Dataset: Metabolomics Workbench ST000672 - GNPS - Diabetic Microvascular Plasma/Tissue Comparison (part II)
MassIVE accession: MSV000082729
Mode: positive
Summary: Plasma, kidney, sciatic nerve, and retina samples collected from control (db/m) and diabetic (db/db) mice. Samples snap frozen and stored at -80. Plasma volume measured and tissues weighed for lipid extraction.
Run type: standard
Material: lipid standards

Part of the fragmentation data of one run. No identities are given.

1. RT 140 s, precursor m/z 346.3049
58.0681 / 32, 88.1160 / 8, 98.9848 / 109, 174.9900 / 50, 176.9906 / 27, 251.0030 / 36, 252.9991 / 65, 259.2796 / 9, 268.2988 / 159, 269.2662 / 12, 270.3042 / 8, 329.0062 / 237, 329.0854 / 23, 329.2112 / 9, 346.3055 / 1000

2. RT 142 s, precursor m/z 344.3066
58.0679 / 37, 88.1140 / 8, 98.9848 / 54, 152.0615 / 11, 174.9925 / 47, 215.0276 / 8, 251.0008 / 54, 251.0459 / 17, 268.2994 / 183, 327.0061 / 113, 327.0771 / 257, 327.1967 / 16, 344.3078 / 1000

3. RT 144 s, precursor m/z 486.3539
88.1141 / 536, 100.1211 / 40, 102.1266 / 16, 217.9635 / 24, 260.0066 / 39, 286.3109 / 96, 296.0272 / 42, 381.9630 / 47, 399.2287 / 48, 399.2487 / 65, 426.1136 / 17, 486.3501 / 1000

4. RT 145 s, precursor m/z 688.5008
171.0996 / 36, 227.1278 / 138, 397.2218 / 288, 415.2312 / 250, 483.3682 / 314, 503.3021 / 47, 554.2529 / 14, 653.4606 / 467, 671.4730 / 116, 688.5094 / 1000

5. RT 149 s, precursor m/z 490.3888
55.0559 / 21, 55.0658 / 28, 83.0929 / 17, 88.1146 / 49, 100.1141 / 269, 310.1572 / 51, 490.3832 / 1000

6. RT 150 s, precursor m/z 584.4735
57.0735 / 9, 89.0634 / 25, 133.0889 / 48, 177.1102 / 27, 184.0688 / 10, 258.2724 / 12, 258.2822 / 51, 328.3139 / 78, 328.3289 / 44, 328.3398 / 14, 329.3071 / 89, 329.3283 / 169, 371.2246 / 51, 464.2155 / 25, 567.4158 / 45, 567.4467 / 282, 567.4922 / 18, 584.4666 / 1000

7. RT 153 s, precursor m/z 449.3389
59.0617 / 456, 221.1254 / 39, 328.3214 / 47, 449.3370 / 1000

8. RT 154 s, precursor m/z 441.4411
88.1143 / 499, 102.1270 / 1000, 310.3002 / 159, 328.3208 / 748, 381.1106 / 132, 383.3040 / 420, 441.4426 / 403

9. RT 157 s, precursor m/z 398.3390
59.0627 / 480, 88.1165 / 49, 100.1100 / 17, 165.0914 / 45, 269.1098 / 129, 337.9651 / 48, 398.3402 / 1000

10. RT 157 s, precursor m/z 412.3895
55.0643 / 28, 59.0624 / 256, 83.0865 / 23, 88.1140 / 280, 100.1115 / 624, 175.1257 / 50, 311.1974 / 22, 325.1923 / 68, 325.2824 / 158, 328.3182 / 34, 412.3897 / 1000

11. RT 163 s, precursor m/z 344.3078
58.0677 / 35, 98.9844 / 17, 174.9919 / 19, 215.0275 / 5, 251.0038 / 17, 268.2988 / 163, 327.0074 / 34, 327.0784 / 105, 327.2065 / 9, 344.3083 / 1000

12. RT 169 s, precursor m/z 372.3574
59.0631 / 1000, 88.1136 / 134, 100.1155 / 43, 102.1304 / 34, 314.3058 / 55, 355.1086 / 499, 355.2140 / 102, 356.0693 / 31, 372.3602 / 848

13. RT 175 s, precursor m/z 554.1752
207.0321 / 113, 223.0637 / 256, 266.9992 / 213, 281.0507 / 243, 297.0833 / 56, 341.0167 / 41, 355.0700 / 729, 371.1010 / 1000, 519.1417 / 43, 537.1533 / 78, 537.4391 / 38, 554.1747 / 237

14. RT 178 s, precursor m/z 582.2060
283.2682 / 15, 311.8766 / 11, 355.0703 / 56, 371.1018 / 202, 373.9768 / 24, 417.8188 / 6, 462.0265 / 7, 477.8969 / 20, 477.9231 / 27, 478.8909 / 20, 582.2015 / 1000

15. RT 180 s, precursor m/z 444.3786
59.0636 / 326, 100.1157 / 35, 102.1288 / 21, 165.0840 / 11, 175.9165 / 15, 185.1164 / 23, 233.1877 / 13, 277.2082 / 23, 309.2145 / 27, 310.2164 / 172, 315.1806 / 122, 324.2234 / 21, 334.1242 / 13, 384.2487 / 37, 427.3001 / 85, 427.3123 / 36, 444.3795 / 1000

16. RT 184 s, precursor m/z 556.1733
89.0625 / 128, 133.0879 / 141, 207.0346 / 181, 223.0658 / 161, 224.0634 / 204, 225.0608 / 117, 266.9963 / 127, 268.9997 / 133, 281.0556 / 157, 283.0505 / 238, 355.0752 / 336, 356.0731 / 233, 357.0697 / 558, 371.0946 / 218, 371.1110 / 201, 371.2316 / 933, 372.0991 / 194, 373.0987 / 1000, 466.1809 / 107, 521.1462 / 173, 539.4141 / 172, 556.1732 / 908

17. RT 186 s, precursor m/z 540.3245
88.1124 / 620, 309.2097 / 28, 327.1906 / 35, 349.2789 / 24, 367.2731 / 39, 367.2945 / 63, 406.1858 / 26, 462.2111 / 21, 480.2254 / 487, 523.3857 / 22, 540.3233 / 1000

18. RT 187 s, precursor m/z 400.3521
59.0634 / 230, 88.0738 / 32, 88.1134 / 1000, 100.1158 / 89, 121.0647 / 45, 133.0858 / 33, 165.0877 / 63, 199.0755 / 61, 209.1149 / 41, 271.1556 / 298, 300.1649 / 50, 311.2958 / 153, 382.3192 / 82, 383.2803 / 370

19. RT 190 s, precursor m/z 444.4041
59.0633 / 146, 100.1124 / 493, 133.0856 / 33, 165.0896 / 31, 209.1068 / 35, 309.2115 / 365, 310.2149 / 1000, 311.3011 / 36, 315.1847 / 129, 323.2232 / 88, 324.2332 / 182, 354.2482 / 38, 384.2498 / 253, 427.3060 / 354, 444.4004 / 856

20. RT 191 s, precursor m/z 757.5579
367.2845 / 33, 413.2656 / 1000, 757.5582 / 201

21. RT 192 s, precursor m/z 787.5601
309.2108 / 212, 367.2792 / 35, 383.2491 / 74, 443.2636 / 1000, 635.4728 / 45, 635.5034 / 46, 653.5001 / 57, 727.4974 / 30, 727.5404 / 248, 787.5565 / 728

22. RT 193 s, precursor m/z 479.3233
59.0631 / 281, 88.0777 / 23, 88.1131 / 551, 89.1180 / 164, 309.2024 / 53, 383.2429 / 45, 419.2331 / 21, 443.1874 / 36, 479.3225 / 1000

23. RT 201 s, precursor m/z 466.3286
73.0481 / 31, 74.0985 / 32, 169.0245 / 89, 207.0320 / 86, 209.0294 / 126, 223.0649 / 105, 225.0589 / 91, 241.8851 / 29, 283.8997 / 79, 341.0229 / 34, 343.0075 / 99, 345.9878 / 35, 406.0689 / 28, 421.2505 / 48, 421.2747 / 72, 425.1388 / 29, 431.0831 / 240, 449.0970 / 168, 449.1246 / 40, 449.3327 / 40, 449.3827 / 40, 466.3291 / 1000

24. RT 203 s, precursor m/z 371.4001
59.0636 / 125, 88.1132 / 1000, 129.0530 / 78, 284.2025 / 52, 284.2975 / 78, 326.3053 / 268, 326.3301 / 34, 354.3442 / 37, 355.0721 / 37, 371.3980 / 190

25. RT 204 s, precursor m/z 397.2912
59.0618 / 8, 88.1116 / 36, 116.0711 / 12, 155.0316 / 192, 173.0425 / 248, 216.9490 / 35, 232.9017 / 22, 232.9254 / 11, 232.9527 / 22, 239.0940 / 28, 256.9626 / 102, 274.9389 / 60, 276.9224 / 24, 276.9492 / 55, 281.1733 / 24, 285.1685 / 181, 292.9815 / 12, 296.1828 / 19, 336.9775 / 60, 338.9570 / 107, 379.2742 / 14, 397.2905 / 1000

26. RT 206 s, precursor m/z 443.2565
100.1172 / 14, 102.1283 / 14, 112.9201 / 15, 130.9336 / 48, 172.9743 / 64, 174.9139 / 37, 232.9295 / 21, 256.9727 / 11, 262.9124 / 19, 304.8758 / 36, 309.2149 / 24, 322.9044 / 50, 322.9666 / 100, 323.2285 / 141, 339.0001 / 166, 339.0220 / 43, 357.0079 / 92, 382.9357 / 54, 382.9826 / 54, 383.0338 / 14, 408.2452 / 28, 443.2513 / 1000

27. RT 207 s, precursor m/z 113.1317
67.0536 / 118, 69.0439 / 1000

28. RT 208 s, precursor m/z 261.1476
82.9973 / 79, 98.9767 / 1000, 99.9797 / 255, 139.0018 / 33, 140.0016 / 242, 141.0037 / 134, 141.0396 / 239, 158.0059 / 35, 158.9966 / 169, 159.0332 / 285, 159.9971 / 104, 160.0345 / 268, 200.0615 / 63, 201.0599 / 160, 201.0935 / 60, 220.0554 / 31, 220.0931 / 31, 242.9834 / 44

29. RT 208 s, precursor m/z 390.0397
60.0875 / 82, 88.1142 / 149, 149.0330 / 193, 260.8926 / 85, 269.8675 / 173, 271.9407 / 1000, 283.2609 / 266, 312.9415 / 187, 329.8886 / 479

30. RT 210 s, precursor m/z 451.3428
59.0622 / 1000, 60.0658 / 119, 60.0807 / 273, 60.0871 / 107, 391.0119 / 272, 391.1765 / 91, 392.1263 / 273, 434.1935 / 287, 434.2230 / 638

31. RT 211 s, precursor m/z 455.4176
88.1125 / 183, 88.1223 / 31, 397.2921 / 31, 413.2581 / 123, 414.2686 / 1000, 455.4200 / 249

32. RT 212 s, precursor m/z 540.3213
88.1137 / 920, 256.2993 / 357, 257.2991 / 59, 327.2033 / 127, 413.2701 / 93, 480.2624 / 107, 496.3271 / 54, 540.3132 / 1000

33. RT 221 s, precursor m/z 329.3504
59.0653 / 33, 80.9732 / 31, 88.1119 / 33, 98.9851 / 790, 165.0422 / 51, 174.9927 / 332, 176.9851 / 77, 176.9953 / 82, 181.0627 / 65, 183.0579 / 50, 250.9988 / 172, 252.9967 / 249, 253.0169 / 75, 269.1031 / 36, 284.2951 / 1000, 294.2076 / 64, 312.1867 / 95, 329.3504 / 352

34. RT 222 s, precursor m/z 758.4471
88.1137 / 1000, 221.0816 / 357, 281.0467 / 679, 281.0567 / 503, 429.0948 / 249, 503.0843 / 538, 634.8749 / 529, 675.2053 / 156, 696.7283 / 317, 698.1819 / 317, 698.8963 / 159

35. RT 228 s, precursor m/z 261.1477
88.1158 / 76, 98.9759 / 1000, 98.9902 / 134, 99.9790 / 313, 139.9985 / 160, 140.0077 / 206, 141.0036 / 457, 141.0360 / 64, 141.0464 / 96, 158.9991 / 352, 159.0341 / 352, 159.9988 / 205, 160.0370 / 316, 200.0702 / 178, 201.0577 / 230, 208.1701 / 52

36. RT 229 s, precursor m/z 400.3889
57.0734 / 71, 59.0626 / 349, 88.1136 / 1000, 89.0597 / 33, 102.1300 / 90, 121.0712 / 98, 165.0929 / 151, 199.0719 / 77, 209.1184 / 64, 271.1517 / 609, 311.3052 / 79, 383.2760 / 546, 383.2970 / 194, 400.3843 / 454

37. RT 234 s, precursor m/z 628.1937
207.0321 / 87, 223.0633 / 241, 266.9986 / 237, 281.0510 / 221, 297.0821 / 76, 341.0176 / 198, 355.0700 / 969, 371.1009 / 1000, 429.0880 / 165, 445.1195 / 259, 593.1578 / 71, 611.1651 / 53, 628.1923 / 652

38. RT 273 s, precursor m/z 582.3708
88.1128 / 376, 360.3130 / 40, 413.2686 / 72, 505.1054 / 16, 519.9859 / 49, 565.3845 / 68, 582.3770 / 1000

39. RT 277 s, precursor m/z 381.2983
88.1143 / 55, 102.1302 / 64, 154.9324 / 90, 172.9415 / 299, 172.9768 / 64, 200.9813 / 31, 214.9521 / 21, 214.9953 / 103, 232.9967 / 37, 258.9374 / 27, 258.9770 / 23, 258.9940 / 82, 260.9281 / 39, 260.9566 / 303, 280.1044 / 69, 280.1687 / 20, 320.9102 / 35, 320.9655 / 26, 320.9843 / 41, 363.1942 / 28, 364.3094 / 32, 381.2940 / 1000

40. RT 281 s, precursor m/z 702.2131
207.0322 / 44, 223.0633 / 128, 266.9982 / 117, 281.0507 / 181, 297.0824 / 79, 315.0901 / 22, 341.0172 / 253, 355.0682 / 610, 371.1007 / 506, 429.0877 / 382, 445.1181 / 351, 463.1260 / 19, 519.1390 / 30, 667.1765 / 122, 685.1862 / 22, 702.2078 / 1000

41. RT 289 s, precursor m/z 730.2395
297.0827 / 5, 312.3059 / 11, 312.3271 / 134, 429.0879 / 26, 470.3316 / 7, 549.4833 / 15, 585.1711 / 31, 606.8317 / 23, 667.9596 / 16, 668.1256 / 8, 668.2861 / 8, 669.9692 / 25, 670.7178 / 66, 694.0542 / 17, 713.5411 / 51, 730.2363 / 1000

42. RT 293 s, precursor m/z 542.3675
88.1109 / 33, 196.9793 / 117, 207.0041 / 89, 222.9912 / 80, 225.0056 / 554, 235.0240 / 204, 237.0435 / 66, 253.0361 / 181, 459.2660 / 30, 477.2733 / 155, 477.2917 / 54, 495.3002 / 40, 507.3336 / 1000, 524.3730 / 49, 525.3327 / 33, 525.3510 / 81, 525.3821 / 138, 542.3733 / 860

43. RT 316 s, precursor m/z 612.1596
207.0322 / 118, 223.0625 / 208, 265.0195 / 31, 266.9992 / 51, 281.0506 / 1000, 297.0821 / 483, 299.0612 / 72, 355.0697 / 672, 371.1012 / 44, 373.0805 / 60, 595.1387 / 192, 612.1628 / 555

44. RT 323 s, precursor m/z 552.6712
59.0629 / 212, 60.0707 / 9, 88.1134 / 70, 187.0321 / 11, 270.3192 / 78, 355.0728 / 24, 492.3389 / 17, 534.5344 / 9, 535.5121 / 36, 552.6703 / 1000

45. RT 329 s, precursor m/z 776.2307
147.0649 / 15, 207.0321 / 27, 223.0631 / 67, 266.9985 / 80, 281.0507 / 208, 297.0823 / 66, 341.0170 / 191, 355.0694 / 462, 371.1006 / 455, 389.1120 / 29, 415.0353 / 32, 429.0877 / 241, 445.1183 / 268, 503.1057 / 174, 519.1365 / 59, 741.1912 / 180, 776.2294 / 1000

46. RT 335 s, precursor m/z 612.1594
207.0258 / 58, 207.0352 / 67, 223.0652 / 241, 281.0535 / 531, 297.0800 / 279, 299.0625 / 147, 355.0739 / 625, 357.0659 / 40, 369.7965 / 33, 371.1067 / 33, 373.0716 / 33, 415.0701 / 35, 445.8955 / 45, 456.9911 / 36, 487.0529 / 197, 487.0663 / 47, 489.0549 / 113, 491.9971 / 38, 505.0775 / 134, 595.1258 / 88, 595.1688 / 52, 612.1686 / 1000

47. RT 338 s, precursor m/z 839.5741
449.3593 / 45, 579.5334 / 1000, 822.5483 / 110, 839.5759 / 183

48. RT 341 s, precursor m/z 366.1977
88.1135 / 356, 201.0451 / 136, 279.0929 / 1000, 366.1972 / 298

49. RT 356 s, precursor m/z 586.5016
88.0787 / 45, 88.1143 / 1000, 311.2967 / 57, 413.2779 / 393, 526.9404 / 148, 551.2880 / 76, 551.4952 / 38, 569.4161 / 154, 569.4986 / 38

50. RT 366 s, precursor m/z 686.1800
207.0330 / 67, 223.0629 / 138, 266.9987 / 85, 281.0495 / 277, 297.0814 / 95, 341.0162 / 78, 355.0691 / 646, 371.1018 / 398, 373.0810 / 35, 429.0891 / 150, 447.0996 / 24, 669.1631 / 32, 686.1827 / 1000

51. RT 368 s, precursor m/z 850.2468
207.0327 / 16, 221.0836 / 19, 223.0631 / 41, 266.9991 / 70, 281.0501 / 135, 297.0819 / 44, 341.0175 / 158, 355.0696 / 500, 371.1013 / 368, 415.0370 / 24, 429.0891 / 202, 445.1201 / 225, 503.1047 / 74, 519.1406 / 40, 577.1254 / 34, 790.4988 / 18, 815.2110 / 184, 850.2496 / 1000

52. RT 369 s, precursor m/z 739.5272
556.5048 / 580, 680.4971 / 1000

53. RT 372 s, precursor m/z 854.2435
282.0492 / 40, 283.0418 / 35, 355.0643 / 73, 356.0724 / 102, 357.0610 / 94, 357.0792 / 47, 359.0560 / 37, 371.1036 / 81, 372.1088 / 38, 373.1053 / 124, 431.0811 / 71, 432.0845 / 50, 433.0775 / 39, 445.1261 / 41, 446.1159 / 93, 448.1158 / 42, 449.1341 / 29, 579.5358 / 62, 581.5259 / 35, 794.5056 / 45, 819.2012 / 141, 854.2437 / 1000

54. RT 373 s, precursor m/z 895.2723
59.0639 / 103, 371.0934 / 32, 579.5238 / 463, 579.5420 / 80, 580.5388 / 1000, 752.5566 / 138, 776.5355 / 186, 789.5075 / 141, 835.5242 / 145, 895.2811 / 900

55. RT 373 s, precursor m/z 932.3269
100.1115 / 92, 221.0828 / 54, 608.9795 / 148, 671.0187 / 62, 707.5054 / 96, 707.5373 / 64, 736.5472 / 98, 736.5721 / 65, 737.0565 / 1000, 737.0927 / 337, 737.5776 / 457, 747.0752 / 263, 759.0546 / 188, 872.4717 / 355, 932.3275 / 514

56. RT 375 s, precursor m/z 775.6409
184.0735 / 240, 717.5898 / 1000, 775.6430 / 145

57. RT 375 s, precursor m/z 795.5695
184.9630 / 14, 262.0505 / 384, 579.5351 / 431, 700.2830 / 13, 778.5607 / 65, 795.5638 / 1000

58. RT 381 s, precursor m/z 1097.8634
556.4969 / 60, 680.4963 / 169, 739.5740 / 1000, 740.5746 / 158, 741.6052 / 36, 1097.8617 / 435

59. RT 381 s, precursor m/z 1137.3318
556.5066 / 23, 680.4799 / 44, 680.5026 / 88, 681.5056 / 31, 717.5865 / 105, 718.5950 / 21, 739.5695 / 629, 740.5768 / 241, 740.6312 / 27, 741.5872 / 24, 755.5453 / 22, 818.5464 / 60, 879.5037 / 20, 956.3735 / 21, 1077.4351 / 33, 1077.4933 / 22, 1106.3719 / 43, 1137.3308 / 1000

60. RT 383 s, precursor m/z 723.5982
510.5251 / 19, 516.5153 / 10, 534.5255 / 15, 540.5316 / 154, 664.5245 / 286, 721.2932 / 10, 723.5969 / 1000
